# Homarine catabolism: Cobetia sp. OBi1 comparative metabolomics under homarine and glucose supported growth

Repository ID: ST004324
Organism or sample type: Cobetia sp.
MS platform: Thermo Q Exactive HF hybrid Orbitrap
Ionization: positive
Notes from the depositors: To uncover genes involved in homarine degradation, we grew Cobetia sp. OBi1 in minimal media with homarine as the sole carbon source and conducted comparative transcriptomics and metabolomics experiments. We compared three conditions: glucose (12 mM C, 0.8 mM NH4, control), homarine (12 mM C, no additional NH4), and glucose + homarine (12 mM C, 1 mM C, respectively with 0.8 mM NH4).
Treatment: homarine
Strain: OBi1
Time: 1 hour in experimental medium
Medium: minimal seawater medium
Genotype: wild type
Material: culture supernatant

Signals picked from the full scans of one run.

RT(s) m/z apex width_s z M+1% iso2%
708 216.113 2.5e4 29 - - -
708 341.943 2.3e4 23 - - -
708 199.054 1.8e4 21 - - -
709 391.961 4.5e4 57 - - -
709 396.917 3.9e4 56 - - -
709 88.022 1.9e4 7 - - -
710 65.027 2.5e4 138 - - -
711 106.053 3.2e4 45 - - -
712 159.077 9.5e4 14 - - -
713 201.033 6.6e4 15 - - -
713 149.082 2.4e4 68 - - -
713 251.985 2.1e4 123 - - -
714 176.103 1.3e5 14 - - -
714 164.007 2.0e4 61 - - -
714 198.085 1.9e4 7 - - -
715 168.029 2.4e4 17 - - -
716 342.170 2.0e4 11 - - -
717 221.017 1.9e4 13 - - -
718 228.033 2.7e4 16 - - -
719 135.077 2.3e4 155 - - -
719 151.097 2.1e4 16 - - -
720 204.033 1.1e5 17 - - -
720 187.006 4.7e4 17 - - -
720 94.547 3.5e4 12 - - -
720 125.045 2.4e4 18 - - -
721 349.082 2.0e4 7 - - -
722 228.083 2.0e4 9 - - -
722 265.041 2.0e4 9 - - -
724 405.109 1.9e4 9 - - -
724 187.087 1.8e4 10 - - -
725 118.087 1.3e5 8 - - -
725 186.055 3.1e4 11 - - -
725 248.030 3.1e4 12 - - -
725 229.079 2.3e4 8 - - -
725 283.039 2.2e4 11 - - -
725 339.034 2.2e4 7 - - -
725 189.005 2.1e4 10 - - -
725 314.147 2.0e4 51 - - -
726 227.082 1.6e5 10 - - -
726 127.025 1.2e5 11 - - -
726 226.048 1.1e5 11 - - -
726 277.053 6.6e4 12 - - -
726 167.023 5.8e4 10 - - -
726 260.056 5.5e4 11 - - -
726 202.033 3.1e4 9 - - -
726 267.062 2.3e4 10 - - -
726 236.027 2.3e4 11 - - -
726 175.027 2.0e4 11 - - -
727 216.995 5.1e4 11 - - -
727 243.060 4.8e4 9 - - -
727 190.057 3.3e4 10 - - -
727 195.013 2.8e4 9 - - -
727 258.009 2.7e4 15 - - -
727 224.015 1.8e4 9 - - -
728 721.508 2.2e4 34 - - -
728 125.045 2.1e4 6 - - -
729 172.025 2.6e4 12 - - -
729 76.076 2.4e4 34 - - -
729 183.161 2.1e4 113 - - -
730 145.061 2.5e4 17 - - -
730 126.103 2.2e4 52 - - -
733 94.546 3.9e4 20 - - -
733 125.044 2.1e4 10 - - -
733 95.050 5.9e4 34 - - -
733 106.053 2.5e4 7 - - -
733 92.071 2.0e4 54 - - -
734 71.050 2.1e4 82 - - -
734 227.366 1.9e4 32 - - -
735 431.015 1.9e4 81 - - -
736 122.007 1.4e5 94 - - -
736 136.087 2.1e4 28 - - -
737 103.062 5.5e4 34 - - -
737 442.936 2.4e4 13 - - -
737 97.065 1.9e4 77 - - -
737 366.109 1.9e4 20 - - -
738 242.223 2.3e4 71 - - -
741 61.062 3.3e4 23 - - -
742 94.547 2.4e4 16 - - -
743 393.120 8.9e4 13 - - -
743 117.114 5.5e4 168 - - -
743 399.128 4.5e4 14 - - -
743 461.129 3.4e4 15 - - -
743 379.150 2.9e4 12 - - -
744 615.246 4.0e4 9 - - -
744 211.042 3.3e4 9 - - -
744 374.195 2.1e4 13 - - -
744 342.170 2.1e4 12 - - -
745 376.143 1.8e5 13 - - -
745 371.187 1.4e5 12 - - -
745 439.108 3.1e4 16 - - -
745 337.154 2.9e4 14 - - -
745 125.045 2.4e4 20 - - -
745 400.222 1.8e4 7 - - -
746 90.092 1.9e5 12 - - -
746 417.126 1.0e5 14 1 12 20
746 417.157 3.7e4 11 - - -
746 433.103 3.2e4 14 - - -
746 731.294 3.0e4 12 - - -
746 440.143 2.1e4 8 - - -
746 135.102 2.0e4 31 - - -
746 126.092 1.9e4 7 - - -
747 434.138 6.4e4 16 - - -
747 416.123 1.8e4 10 - - -
749 106.053 3.0e4 82 - - -
750 137.984 5.4e4 30 - - -
750 241.110 2.6e4 8 - - -
750 187.087 2.0e4 13 - - -
750 313.996 1.9e4 23 - - -
750 564.130 1.8e4 12 - - -
751 246.243 1.9e4 80 - - -
752 151.097 2.1e4 154 - - -
752 282.031 2.1e4 80 - - -
753 115.095 2.5e4 85 - - -
756 136.076 2.0e4 73 - - -
757 105.043 5.1e4 24 - - -
757 269.011 2.4e4 34 - - -
758 199.006 2.1e4 87 - - -
761 96.056 9.6e4 14 - - -
761 134.097 3.0e4 10 - - -
761 120.081 3.0e4 11 - - -
761 203.956 2.2e4 52 - - -
761 84.081 2.2e4 14 - - -
761 145.986 2.2e4 114 - - -
761 181.048 1.9e4 47 - - -
761 202.922 1.9e4 18 - - -
761 96.045 1.4e5 10 - - -
761 86.061 1.3e5 91 - - -
761 97.040 8.1e4 15 - - -
761 125.082 7.8e4 234 - - -
761 120.056 5.2e4 7 - - -
761 107.061 4.5e4 6 - - -
761 86.097 3.0e4 18 - - -
761 113.046 2.9e4 20 - - -
761 70.041 2.7e4 15 - - -
761 144.081 2.5e4 8 - - -
761 136.087 2.3e4 36 - - -
761 120.102 1.9e4 23 - - -
762 102.092 1.5e5 58 - - -
762 137.984 5.7e4 12 - - -
762 126.078 2.5e4 88 - - -
762 159.023 2.4e4 16 - - -
762 182.024 2.1e4 33 - - -
763 119.040 2.0e4 40 - - -
763 283.058 1.9e4 13 - - -
764 456.027 2.0e4 76 - - -
765 352.260 2.8e4 106 - - -
765 184.181 2.1e4 72 - - -
766 124.076 2.2e4 124 - - -
766 122.060 2.0e4 41 - - -
766 128.107 1.8e4 86 - - -
767 241.110 2.3e4 31 - - -
767 299.943 2.2e4 65 - - -
767 223.987 2.1e4 50 - - -
768 98.061 2.5e4 88 - - -
768 138.066 2.1e4 26 - - -
768 107.086 2.0e4 19 - - -
768 721.507 1.9e4 45 - - -
769 94.546 3.7e4 16 - - -
769 100.040 1.9e4 8 - - -
770 125.045 2.4e4 24 - - -
770 148.087 1.9e4 18 - - -
771 368.099 1.8e5 406 - - -
771 134.072 2.2e4 27 - - -
772 180.109 3.8e4 90 - - -
772 82.538 2.0e4 41 - - -
772 114.067 2.0e4 43 - - -
773 95.050 6.9e4 35 - - -
773 227.366 2.0e4 23 - - -
773 449.338 1.9e4 58 - - -
773 73.533 1.8e4 10 - - -
773 138.103 1.8e4 63 - - -
774 163.033 6.3e4 51 - - -
774 334.090 2.2e4 58 - - -
774 230.140 2.1e4 90 - - -
774 108.045 2.1e4 23 - - -
774 198.001 1.9e4 18 - - -
774 164.007 1.9e4 29 - - -
774 118.087 1.4e5 51 - - -
774 89.072 5.2e4 46 - - -
774 72.045 2.7e4 58 - - -
774 441.902 2.6e4 47 - - -
774 348.050 2.3e4 13 - - -
774 184.170 1.9e4 61 - - -
774 160.023 1.9e4 26 - - -
775 96.958 3.8e4 44 - - -
775 128.071 2.2e4 127 - - -
776 148.112 2.4e4 27 - - -
777 82.014 1.6e5 229 - - -
777 155.982 6.1e4 45 - - -
778 294.952 2.1e4 24 - - -
778 202.922 2.1e4 22 - - -
778 355.369 1.9e4 22 - - -
779 340.084 4.8e4 211 - - -
779 124.004 3.3e4 50 - - -
779 128.107 2.3e4 26 - - -
780 181.031 1.7e5 71 - - -
780 137.984 5.2e4 22 - - -
780 317.078 2.3e4 36 - - -
782 261.947 2.1e4 46 - - -
782 227.369 1.8e4 48 - - -
783 144.928 3.1e4 51 - - -
784 198.009 2.2e4 30 - - -
787 128.954 1.2e5 40 - - -
787 195.975 4.9e4 51 - - -
787 199.042 4.3e4 59 - - -
788 237.988 3.9e4 33 - - -
788 304.992 2.4e4 74 - - -
788 89.060 2.1e4 66 - - -
788 340.349 1.9e4 6 - - -
788 213.160 1.9e4 36 - - -
788 119.069 1.1e5 31 - - -
788 186.944 6.4e4 48 - - -
788 225.021 4.5e4 53 - - -
788 239.022 2.8e4 54 - - -
788 363.925 2.1e4 28 - - -
789 120.973 8.0e4 51 - - -
789 95.050 6.6e4 9 - - -
789 219.990 3.0e4 22 - - -
789 341.943 2.3e4 50 - - -
789 140.005 2.2e4 30 - - -
789 239.965 1.9e4 41 - - -
790 122.007 1.9e5 50 1 17 -
790 336.326 7.1e4 4 - - -
790 473.265 7.0e4 12 - - -
790 62.983 6.2e4 84 - - -
790 492.325 4.5e4 10 - - -
790 288.290 4.0e4 8 - - -
790 162.929 3.0e4 40 - - -
790 171.960 2.2e4 9 - - -
790 405.054 1.9e4 24 - - -
790 102.023 1.8e4 14 - - -
791 301.068 2.9e4 51 - - -
791 241.110 2.0e4 32 - - -
791 322.910 1.9e4 17 - - -
792 221.024 4.0e4 48 - - -
792 125.045 2.4e4 24 - - -
792 253.965 1.9e4 31 - - -
792 343.155 1.9e4 88 - - -
793 359.139 2.0e4 21 - - -
794 60.067 5.3e4 507 - - -
795 360.181 1.9e4 33 - - -
796 151.087 2.6e4 76 - - -
796 230.085 2.1e4 14 - - -
797 262.092 2.1e4 12 - - -
798 268.947 2.3e4 19 - - -
798 76.076 2.1e4 49 - - -
801 287.992 7.9e4 17 - - -
802 364.028 1.2e5 15 - - -
802 246.965 1.1e5 16 1 11 -
802 530.999 3.9e4 11 1 36 -
802 321.967 3.3e4 17 - - -
802 380.992 2.6e4 19 - - -
802 345.982 2.2e4 14 - - -
802 444.004 2.2e4 5 - - -
802 448.959 2.1e4 5 - - -
802 170.118 2.0e4 103 - - -
802 453.996 2.0e4 9 - - -
802 139.076 1.8e4 9 - - -
803 307.024 9.4e4 15 1 27 22
803 485.018 8.1e4 9 1 32 17
803 470.941 3.3e4 13 - - -
803 371.961 3.0e4 18 - - -
803 489.973 2.8e4 14 - - -
803 306.991 2.5e4 11 - - -
803 529.966 2.3e4 10 - - -
803 546.977 2.2e4 8 - - -
803 362.994 2.1e4 16 - - -
804 95.050 7.0e4 10 - - -
804 465.986 2.2e4 9 - - -
804 363.980 2.1e4 20 - - -
804 227.367 1.9e4 26 - - -
805 297.050 1.9e4 19 - - -
805 305.990 1.1e5 16 - - -
805 347.016 7.5e4 16 - - -
805 325.035 4.5e4 13 - - -
805 452.994 4.0e4 17 - - -
805 262.939 2.7e4 15 - - -
805 365.014 2.3e4 16 - - -
805 353.056 1.9e4 20 - - -
806 321.103 3.7e4 11 - - -
806 307.987 2.3e4 19 - - -
806 300.159 2.0e4 18 - - -
806 547.963 2.0e4 10 - - -
806 149.082 1.9e4 52 - - -
806 397.399 1.8e4 11 - - -
806 592.987 1.8e4 9 - - -
807 162.009 3.6e4 133 - - -
807 323.001 2.1e4 18 - - -
807 145.097 1.9e4 65 - - -
808 376.141 2.1e4 82 - - -
809 95.050 5.9e4 13 - - -
811 105.043 4.3e4 37 - - -
814 94.547 2.9e4 7 - - -
814 199.006 2.1e4 35 - - -
814 198.001 1.8e4 31 - - -
815 122.082 1.6e5 21 - - -
815 197.009 1.2e5 29 - - -
815 237.988 3.2e4 14 - - -
815 98.995 2.0e4 67 - - -
815 304.992 1.8e4 18 - - -
815 164.971 1.8e4 11 - - -
816 122.007 1.9e5 24 - - -
816 183.029 5.8e4 21 - - -
816 125.045 2.9e4 23 - - -
816 300.977 2.8e4 18 - - -
816 259.009 2.0e4 21 - - -
816 164.007 1.9e4 26 - - -
817 120.973 7.8e4 20 1 15 -
817 313.001 4.0e4 18 - - -
817 239.022 3.4e4 14 - - -
817 124.004 2.9e4 12 - - -
817 231.983 2.1e4 12 - - -
817 441.902 1.9e4 14 - - -
818 186.944 5.7e4 16 - - -
818 182.032 4.5e4 19 - - -
818 223.987 2.0e4 16 - - -
818 167.047 2.0e4 64 - - -
818 400.888 1.9e4 15 - - -
819 301.068 2.6e4 21 - - -
819 144.928 2.1e4 31 - - -
819 203.956 2.0e4 19 - - -
819 239.965 1.8e4 10 - - -
819 283.070 3.0e4 20 - - -
819 162.929 2.7e4 15 - - -
820 219.990 2.8e4 19 - - -
820 269.011 2.6e4 20 - - -
820 237.001 2.2e4 21 - - -
823 97.077 9.4e4 215 - - -
823 95.050 6.2e4 6 - - -
823 151.087 2.2e4 103 - - -
823 359.139 2.0e4 26 - - -
823 188.128 1.9e4 19 - - -
823 71.050 1.8e4 46 - - -
824 96.045 1.7e5 72 - - -
824 96.056 7.5e4 20 - - -
824 69.046 6.2e4 17 - - -
824 120.056 5.6e4 10 - - -
824 85.052 4.3e4 10 - - -
824 94.546 4.3e4 15 - - -
824 107.061 3.6e4 19 - - -
824 86.097 3.1e4 11 - - -
824 159.023 3.1e4 6 - - -
824 136.062 3.0e4 29 - - -
824 144.081 2.7e4 12 - - -
824 113.046 2.6e4 18 - - -
824 179.064 2.1e4 86 - - -
825 73.077 1.2e5 297 - - -
825 125.045 2.0e4 6 - - -
826 75.101 1.6e5 41 - - -
826 97.051 2.7e4 15 - - -
826 138.066 2.6e4 89 - - -
826 134.097 2.5e4 27 - - -
826 181.048 2.1e4 65 - - -
827 222.911 2.2e4 13 - - -
827 114.067 2.0e4 75 - - -
827 282.031 1.9e4 88 - - -
828 102.092 1.4e5 78 - - -
828 258.955 2.0e4 11 - - -
828 142.004 1.8e4 26 - - -
828 281.936 1.8e4 15 - - -
829 119.069 1.2e5 115 - - -
829 95.050 7.3e4 15 - - -
829 323.057 2.4e4 79 - - -
830 282.970 4.4e4 24 - - -
830 61.068 2.4e4 54 - - -
830 148.087 1.8e4 56 - - -
830 199.054 1.8e4 51 - - -
831 84.081 1.9e4 39 - - -
832 136.076 2.7e4 23 - - -
832 225.980 2.1e4 44 - - -
833 268.993 3.0e4 15 - - -
833 141.114 2.0e4 44 - - -
833 84.045 1.9e4 147 - - -
833 397.399 1.9e4 15 - - -
834 195.025 4.8e4 11 - - -
834 92.071 4.4e4 34 - - -
834 273.948 1.9e4 9 - - -
835 217.007 3.2e4 14 - - -
835 336.000 2.3e4 7 - - -
836 378.061 5.5e4 10 1 31 -
837 276.976 3.6e4 11 - - -
837 394.039 2.0e4 8 - - -
837 117.066 1.9e4 48 - - -
837 140.107 1.9e4 31 - - -
838 90.092 1.8e5 17 - - -
838 91.030 6.2e4 194 - - -
838 411.002 3.3e4 8 - - -
838 297.049 1.8e4 49 - - -
842 98.985 2.2e4 28 - - -
843 349.118 5.7e4 10 - - -
843 211.170 2.1e4 82 - - -
844 95.050 6.8e4 13 - - -
844 270.149 4.5e4 23 - - -
845 218.975 7.4e4 24 - - -
845 292.942 4.3e4 14 - - -
845 494.870 2.3e4 7 - - -
845 186.055 2.1e4 12 - - -
845 481.904 2.0e4 6 - - -
846 118.087 1.6e5 81 - - -
846 465.927 6.9e4 8 - - -
